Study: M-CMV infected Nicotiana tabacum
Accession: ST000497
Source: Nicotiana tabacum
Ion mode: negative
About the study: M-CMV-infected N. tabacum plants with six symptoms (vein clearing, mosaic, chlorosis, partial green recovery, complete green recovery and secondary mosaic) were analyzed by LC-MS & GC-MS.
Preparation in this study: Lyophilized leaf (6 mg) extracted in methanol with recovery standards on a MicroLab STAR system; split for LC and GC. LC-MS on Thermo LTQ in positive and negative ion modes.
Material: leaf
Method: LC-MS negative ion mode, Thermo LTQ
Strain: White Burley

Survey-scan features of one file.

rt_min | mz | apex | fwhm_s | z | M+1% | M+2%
2.91 | 96.2 | 1.7e3 | 9 | - | - | -
2.91 | 247.0 | 1.4e3 | 3 | - | - | -
2.91 | 329.1 | 1.2e3 | 3 | - | - | -
2.91 | 466.2 | 5.7e2 | 5 | - | - | -
2.91 | 449.1 | 5.0e2 | 12 | - | - | -
2.92 | 379.3 | 3.4e3 | 2 | 1 | 23 | -
2.92 | 494.8 | 1.8e3 | 3 | - | - | -
2.92 | 493.3 | 1.3e3 | 4 | - | - | -
2.92 | 462.3 | 9.9e2 | 5 | - | - | -
2.92 | 442.2 | 7.3e2 | 5 | - | - | -
2.92 | 497.3 | 6.1e2 | 2 | - | - | -
2.92 | 588.1 | 4.9e2 | 2 | - | - | -
2.92 | 293.2 | 3.6e3 | 2 | 1 | 25 | -
2.92 | 578.1 | 3.0e3 | 1 | 1 | 43 | -
2.92 | 363.3 | 2.3e3 | 2 | 1 | 21 | -
2.92 | 305.2 | 1.9e3 | 3 | - | - | -
2.92 | 378.1 | 1.6e3 | 3 | - | - | -
2.92 | 580.2 | 1.4e3 | 1 | 1 | 25 | -
2.92 | 373.2 | 1.1e3 | 4 | - | - | -
2.92 | 498.3 | 1.1e3 | 3 | - | - | -
2.92 | 415.3 | 9.2e2 | 3 | - | - | -
2.92 | 569.0 | 9.0e2 | 3 | - | - | -
2.92 | 501.1 | 8.5e2 | 3 | - | - | -
2.92 | 716.4 | 7.9e2 | 2 | - | - | -
2.92 | 238.1 | 6.5e2 | 6 | - | - | -
2.92 | 374.0 | 6.1e2 | 3 | - | - | -
2.92 | 540.2 | 5.2e2 | 3 | 1 | 51 | -
2.92 | 662.1 | 5.2e2 | 5 | - | - | -
2.93 | 175.2 | 3.9e3 | 2 | - | - | -
2.93 | 855.0 | 3.8e3 | 4 | - | - | -
2.93 | 385.2 | 3.5e3 | 3 | - | - | -
2.93 | 638.2 | 2.9e3 | 2 | - | - | -
2.93 | 825.0 | 2.4e3 | 1 | 1 | 25 | 19
2.93 | 389.3 | 2.4e3 | 5 | - | - | -
2.93 | 567.0 | 1.9e3 | 2 | - | - | -
2.93 | 640.1 | 1.9e3 | 2 | - | - | -
2.93 | 491.2 | 1.3e3 | 2 | - | - | -
2.93 | 655.7 | 1.1e3 | 3 | - | - | -
2.93 | 440.1 | 1.1e3 | 3 | - | - | -
2.93 | 263.2 | 1.0e3 | 3 | - | - | -
